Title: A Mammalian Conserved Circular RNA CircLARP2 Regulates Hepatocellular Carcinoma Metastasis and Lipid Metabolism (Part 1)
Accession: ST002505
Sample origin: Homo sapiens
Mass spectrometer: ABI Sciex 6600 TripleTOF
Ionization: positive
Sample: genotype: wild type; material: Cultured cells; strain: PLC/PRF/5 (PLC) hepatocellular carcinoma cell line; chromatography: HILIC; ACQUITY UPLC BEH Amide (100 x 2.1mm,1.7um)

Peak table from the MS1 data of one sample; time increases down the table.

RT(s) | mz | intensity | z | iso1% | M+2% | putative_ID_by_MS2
990 | 1471.035 | 3.2e7 | 1 | 91 | 95 |
991 | 846.752 | 4.6e7 | 1 | 63 | 21 |
995 | 1415.993 | 3.5e7 | 1 | 89 | 42 |
999 | 894.752 | 6.6e7 | 1 | 65 | - | TG 54:7, C57H96O6 [M+NH4]+
999 | 922.782 | 6.0e7 | 1 | 65 | - |
1000 | 948.799 | 3.9e7 | 1 | 66 | - |
1002 | 920.768 | 5.1e7 | 1 | 69 | - |
1002 | 806.721 | 4.3e7 | 1 | 61 | - | TG 47:2, C50H92O6 [M+NH4]+
1002 | 834.752 | 3.2e7 | 1 | 57 | 16 |
1003 | 1403.993 | 7.1e7 | 1 | 88 | 39 |
1003 | 1421.019 | 4.9e7 | 1 | 90 | 48 |
1005 | 1430.008 | 1.5e8 | 1 | 91 | 41 |
1005 | 603.533 | 1.5e8 | 1 | 42 | 10 |
1005 | 1447.035 | 9.0e7 | 1 | 93 | 55 |
1005 | 1451.988 | 3.6e7 | 1 | 86 | - |
1005 | 1023.881 | 3.5e7 | 1 | 68 | 24 |
1006 | 832.737 | 3.2e7 | 1 | 56 | - | TG 49:3, C52H94O6 [M+NH4]+
1007 | 601.518 | 8.8e7 | 1 | 45 | - | C39H70O5 [M+H-H2O]+
1008 | 1456.024 | 5.9e7 | 1 | 94 | 47 |
1008 | 1473.051 | 4.3e7 | 1 | 93 | - |
1010 | 870.753 | 5.3e7 | 1 | 63 | - |
1010 | 898.781 | 4.1e7 | 1 | 56 | - |
1010 | 924.798 | 3.5e7 | 1 | 63 | 26 |
1011 | 896.768 | 5.3e7 | 1 | 68 | - |
1014 | 794.721 | 4.2e8 | 1 | 53 | 19 |
1014 | 521.455 | 1.5e8 | 1 | 35 | - | C33H61O4+
1014 | 768.706 | 6.6e7 | 1 | 53 | 15 |
1014 | 495.440 | 5.7e7 | 1 | 33 | 6 | C31H59O4+
1014 | 825.692 | 5.5e7 | 1 | 56 | 18 |
1014 | 523.472 | 4.9e7 | 1 | 36 | 8 |
1014 | 799.677 | 3.1e7 | 1 | 59 | 14 |
1015 | 820.736 | 8.1e8 | 1 | 58 | 27 | TG 48:2, C51H94O6 [M+NH4]+
1015 | 848.766 | 2.9e8 | 1 | 51 | 17 |
1015 | 549.487 | 2.0e8 | 1 | 41 | - |
1015 | 575.502 | 1.9e8 | 1 | 42 | - |
1016 | 547.471 | 1.2e8 | 1 | 40 | - | C35H63O4+
1018 | 846.752 | 5.1e8 | 1 | 58 | - | TG 50:3, C53H96O6 [M+NH4]+
1018 | 874.782 | 1.7e8 | 1 | 57 | 20 |
1018 | 851.708 | 4.6e7 | 1 | 61 | 18 | C53H96O6 [M+Na]+
1020 | 872.768 | 2.5e8 | 1 | 59 | - |
1020 | 573.487 | 3.6e7 | 1 | 40 | - |
1023 | 1432.023 | 4.9e7 | 1 | 78 | 37 |
1023 | 1406.008 | 4.2e7 | 1 | 84 | 43 |
1023 | 976.831 | 4.1e7 | 1 | 68 | - |
1023 | 1458.039 | 3.8e7 | 1 | 85 | 41 |
1024 | 922.784 | 2.5e8 | 1 | 64 | - |
1024 | 369.351 | 1.9e8 | 1 | 30 | 5 | C27H45+
1024 | 948.800 | 1.8e8 | 1 | 71 | - |
1024 | 714.617 | 7.1e7 | 1 | 55 | 16 | CE 22:6, C49H76O2 [M+NH4]+
1024 | 896.768 | 5.5e7 | 1 | 60 | - | C57H98O6 [M+NH4]+
1026 | 808.737 | 1.5e8 | 1 | 56 | 19 |
1026 | 1051.912 | 4.2e7 | 1 | 68 | 24 |
1027 | 834.752 | 3.4e8 | 1 | 58 | 26 | TG 49:2, C52H96O6 [M+NH4]+
1027 | 563.503 | 4.6e7 | 1 | 40 | 9 | C36H67O4+
1027 | 535.471 | 4.3e7 | 1 | 41 | - | C34H63O4+
1027 | 589.518 | 3.7e7 | 1 | 44 | - | C38H69O4+
1027 | 860.768 | 2.4e8 | 1 | 61 | - | TG 51:3, C54H98O6 [M+NH4]+
1027 | 561.487 | 4.0e7 | 1 | 42 | - | C36H65O4+
1029 | 888.799 | 7.5e7 | 1 | 60 | 24 |
1030 | 886.784 | 6.3e7 | 1 | 67 | - | TG 53:4, C56H100O6 [M+NH4]+
1032 | 952.828 | 6.2e7 | 1 | 57 | 24 |
1032 | 951.818 | 4.9e7 | - | - | - |
1033 | 898.784 | 2.0e8 | 1 | 63 | - |
1033 | 924.799 | 1.9e8 | 1 | 68 | - | TG 56:6, C59H102O6 [M+NH4]+
1034 | 853.724 | 9.8e7 | 1 | 53 | 16 | C53H98O6 [M+Na]+
1034 | 827.709 | 4.0e7 | 1 | 58 | 22 | C51H96O6 [M+Na]+
1035 | 603.533 | 3.1e8 | 1 | 45 | 10 | C39H71O4+
1035 | 877.800 | 2.1e8 | 1 | 33 | 7 |
1036 | 848.768 | 2.5e9 | 1 | 59 | 22 | TG 50:2, C53H98O6 [M+NH4]+
1036 | 822.752 | 1.1e9 | 1 | 59 | 18 | TG 48:1, C51H96O6 [M+NH4]+
1036 | 549.487 | 7.2e8 | 1 | 38 | - | C35H65O4+
1036 | 575.502 | 6.3e8 | 1 | 42 | - |
1036 | 577.518 | 4.1e8 | 1 | 39 | 8 |
1036 | 523.471 | 1.9e8 | 1 | 37 | 7 | C33H63O4+
1036 | 796.737 | 1.5e8 | 1 | 58 | 17 | TG 46:0, C49H94O6 [M+NH4]+
1036 | 551.502 | 9.7e7 | 1 | 36 | 9 |
1039 | 874.783 | 1.6e9 | 1 | 62 | - |
1040 | 601.518 | 1.6e8 | 1 | 45 | - | C39H69O4+
1041 | 900.799 | 6.6e8 | 1 | 65 | - |
1042 | 879.739 | 6.7e7 | 1 | 65 | 19 |
1042 | 928.829 | 9.7e7 | 1 | 64 | 26 |
1042 | 905.755 | 4.8e7 | 1 | 56 | 17 |
1043 | 1079.943 | 3.3e7 | 1 | 74 | 25 |
1044 | 926.815 | 1.5e8 | 1 | 64 | - | C59H104O6 [M+NH4]+
1044 | 954.841 | 3.1e7 | 1 | 50 | - |
1045 | 916.829 | 6.5e7 | 1 | 65 | 30 |
1045 | 591.532 | 3.1e7 | 1 | 38 | 10 | C38H72O5 [M+H-H2O]+
1046 | 862.783 | 1.1e9 | 1 | 60 | 23 |
1046 | 888.799 | 6.1e8 | 1 | 64 | - | TG 53:3, C56H102O6 [M+NH4]+
1046 | 836.768 | 4.3e8 | 1 | 58 | 18 | TG 49:1, C52H98O6 [M+NH4]+
1046 | 563.502 | 2.1e8 | 1 | 41 | 10 | C36H67O4+
1046 | 906.791 | 1.0e8 | 1 | 68 | - |
1046 | 649.518 | 1.0e8 | 1 | 43 | - |
1046 | 867.739 | 7.1e7 | 1 | 61 | 18 |
1046 | 810.753 | 5.6e7 | 1 | 55 | 15 |
1046 | 537.487 | 4.6e7 | 1 | 39 | 10 |
1046 | 893.755 | 4.4e7 | 1 | 53 | 19 | C56H102O6 [M+Na]+
1046 | 932.807 | 4.4e7 | 1 | 64 | - |
1047 | 589.518 | 1.9e8 | 1 | 43 | - | C38H69O4+
1047 | 535.508 | 3.8e7 | 1 | 42 | 9 |
1047 | 952.830 | 9.4e7 | 1 | 66 | - | TG 58:6, C61H106O6 [M+NH4]+
1047 | 640.601 | 5.7e7 | 1 | 52 | 12 | CE 16:1, C43H74O2 [M+NH4]+
1047 | 623.502 | 4.6e7 | 1 | 46 | - | C41H67O4+
1047 | 979.849 | 4.3e7 | 1 | 49 | - |
1047 | 880.776 | 3.3e7 | 1 | 69 | - |
1048 | 369.351 | 1.4e9 | 1 | 30 | 4 | C27H45+
1048 | 1263.169 | 5.2e7 | 1 | 97 | 45 |
1048 | 1237.154 | 3.3e7 | 1 | 106 | 45 |
1048 | 645.557 | 3.2e7 | 1 | 46 | 12 |
1049 | 666.617 | 4.8e7 | 1 | 49 | 14 | CE 18:2, C45H76O2 [M+NH4]+
1049 | 978.846 | 5.7e7 | - | - | - | TG 60:7, C63H108O6 [M+NH4]+
1050 | 671.572 | 5.0e7 | 1 | 53 | 14 |
1051 | 914.815 | 7.9e7 | 1 | 64 | - | TG 55:4, C58H104O6 [M+NH4]+
1051 | 908.809 | 1.1e8 | 1 | 69 | 30 |
1051 | 907.770 | 8.2e7 | - | - | - | C57H104O6 [M+Na]+
1051 | 563.539 | 5.7e7 | 1 | 38 | - |
1052 | 881.755 | 8.0e7 | - | - | - | C55H102O6 [M+Na]+
1052 | 882.791 | 3.9e7 | 1 | 84 | 38 |
1053 | 930.845 | 1.7e8 | 1 | 70 | 29 |
1054 | 902.814 | 2.4e9 | 1 | 62 | 29 | TG 54:3, C57H104O6 [M+NH4]+
1054 | 603.533 | 1.3e9 | 1 | 43 | 10 | C39H71O4+
1055 | 876.799 | 3.8e9 | 1 | 62 | 21 | TG 52:2, C55H102O6 [M+NH4]+
1055 | 850.784 | 1.4e9 | 1 | 59 | 19 |
1055 | 577.518 | 1.4e9 | 1 | 41 | 10 | C37H69O4+
1056 | 551.502 | 3.1e8 | 1 | 39 | 8 | C35H67O4+
1057 | 824.768 | 1.7e8 | 1 | 57 | 16 |
1059 | 882.756 | 4.3e7 | 1 | 28 | - |
1060 | 575.502 | 1.0e8 | 1 | 47 | - |
1060 | 744.664 | 8.2e7 | 1 | 57 | 17 | CE 24:5, C51H82O2 [M+NH4]+
1060 | 629.549 | 4.3e7 | 1 | 48 | - | C41H73O4+
1060 | 910.821 | 3.4e7 | - | - | - |
1060 | 832.774 | 3.4e7 | 1 | 63 | - | C53H98O5 [M+NH4]+
1060 | 369.351 | 3.0e8 | 1 | 30 | 4 | C27H45+
1060 | 928.831 | 2.4e8 | 1 | 68 | - | TG 56:4, C59H106O6 [M+NH4]+
1060 | 549.487 | 7.5e7 | 1 | 40 | - | C35H65O4+
1060 | 601.518 | 4.2e7 | 1 | 44 | - | C39H70O5 [M+H-H2O]+
1061 | 954.847 | 8.5e7 | 1 | 64 | - | TG 58:5, C61H108O6 [M+NH4]+
1061 | 770.679 | 3.9e7 | 1 | 60 | 21 |
1062 | 565.518 | 5.2e7 | 1 | 40 | 14 | C36H69O4+
1062 | 921.785 | 3.3e7 | 1 | 57 | 20 |
1063 | 916.831 | 4.6e8 | 1 | 65 | - | TG 55:3, C58H106O6 [M+NH4]+
1063 | 591.534 | 1.8e8 | 1 | 43 | 10 | C38H71O4+
1063 | 617.549 | 1.3e8 | 1 | 45 | 11 | C40H73O4+
1063 | 589.554 | 8.7e7 | 1 | 47 | - |
1063 | 895.770 | 5.4e7 | 1 | 52 | 19 | C56H104O6 [M+Na]+
1063 | 980.862 | 4.6e7 | 1 | 63 | 35 |
1063 | 936.837 | 3.9e7 | 1 | 71 | - | C61H110NO5+
1063 | 890.815 | 8.0e8 | 1 | 63 | 25 | TG 53:2, C56H104O6 [M+NH4]+
1063 | 864.799 | 3.9e8 | 1 | 61 | 20 | TG 51:1, C54H102O6 [M+NH4]+
1063 | 834.789 | 1.6e8 | 1 | 57 | - | C53H100O5 [M+NH4]+
1063 | 561.523 | 1.1e8 | 1 | 45 | - |
1063 | 944.860 | 6.2e7 | 1 | 60 | - |
1063 | 838.782 | 5.4e7 | 1 | 56 | 18 | TG 49:0, C52H100O6 [M+NH4]+
1063 | 862.820 | 4.9e7 | 1 | 52 | - |
1064 | 563.539 | 2.2e8 | 1 | 41 | 9 |
1064 | 535.508 | 2.0e8 | 1 | 41 | - |
1064 | 808.774 | 1.2e8 | 1 | 56 | 20 | TG O-48:1, C51H98O5 [M+NH4]+
1064 | 509.492 | 6.3e7 | 1 | 34 | 10 |
1064 | 934.824 | 3.6e7 | 1 | 76 | - |
1065 | 537.523 | 1.1e8 | 1 | 39 | 9 |
1065 | 942.846 | 5.6e7 | 1 | 71 | - | TG 57:4, C60H108O6 [M+NH4]+
1065 | 839.744 | 3.2e7 | 1 | 59 | - |
1066 | 860.805 | 7.4e7 | 1 | 63 | - | C55H106NO5+
1066 | 587.539 | 3.3e7 | 1 | 46 | - | C39H71O3+
1067 | 673.588 | 5.5e7 | 1 | 49 | 14 | C45H78O2 [M+Na]+
1069 | 369.351 | 4.9e9 | 1 | 30 | 4 | C27H45+
1069 | 1319.232 | 3.6e8 | 1 | 96 | 50 |
1069 | 668.633 | 3.5e8 | 1 | 47 | 14 | CE 18:1, C45H78O2 [M+NH4]+
1069 | 631.565 | 2.4e8 | 1 | 45 | 13 | C41H75O4+
1069 | 1019.950 | 1.0e8 | 1 | 85 | 32 |
1069 | 243.210 | 6.4e7 | 1 | 25 | - |
1069 | 257.226 | 5.3e7 | 1 | 23 | - | C19H29+
1069 | 287.273 | 4.4e7 | 1 | 23 | - | C21H35+
1069 | 215.179 | 4.0e7 | 1 | 17 | - | C16H23+
1069 | 259.242 | 3.8e7 | 1 | 17 | - |
1070 | 930.846 | 7.0e8 | 1 | 71 | 31 |
1072 | 904.830 | 1.6e9 | 1 | 64 | 24 | TG 54:2, C57H106O6 [M+NH4]+
1072 | 878.815 | 1.0e9 | 1 | 60 | 21 | TG 52:1, C55H104O6 [M+NH4]+
1072 | 605.549 | 4.9e8 | 1 | 45 | 10 |
1072 | 579.534 | 2.0e8 | 1 | 43 | 8 |
1072 | 1293.217 | 7.5e7 | 1 | 108 | 49 |
1072 | 549.523 | 3.7e7 | 1 | 40 | - |
1072 | 852.800 | 2.1e8 | 1 | 58 | 20 |
1074 | 603.533 | 3.3e8 | 1 | 44 | - | C39H71O4+
1074 | 956.862 | 1.1e8 | 1 | 68 | - | TG 58:4, C61H110O6 [M+NH4]+
1074 | 909.786 | 5.7e7 | 1 | 60 | 20 | C57H106NaO6+
1074 | 883.771 | 4.3e7 | 1 | 51 | 16 | C55H104O6 [M+Na]+
1074 | 577.518 | 3.6e8 | 1 | 43 | - | C37H69O4+
1074 | 886.820 | 4.3e7 | 1 | 64 | - | C57H108NO5+
1075 | 860.805 | 1.3e8 | 1 | 58 | - | C55H102O5 [M+NH4]+
1075 | 834.789 | 1.1e8 | 1 | 52 | - |
1077 | 944.862 | 1.5e8 | 1 | 64 | 33 | TG 57:3, C60H110O6 [M+NH4]+
1078 | 589.554 | 6.8e8 | 1 | 43 | - |
1078 | 918.846 | 2.5e8 | 1 | 65 | 26 | TG 55:2, C58H108O6 [M+NH4]+
1078 | 892.828 | 1.3e8 | 1 | 67 | 22 | TG 53:1, C56H106O6 [M+NH4]+
1078 | 890.851 | 1.1e8 | 1 | 59 | - |
1078 | 867.776 | 1.0e8 | 1 | 63 | 18 |
1078 | 888.836 | 9.5e7 | 1 | 71 | - | C57H106O5 [M+NH4]+
1078 | 619.565 | 4.1e7 | 1 | 45 | - | C40H75O4+
1078 | 862.820 | 5.2e8 | 1 | 63 | - |
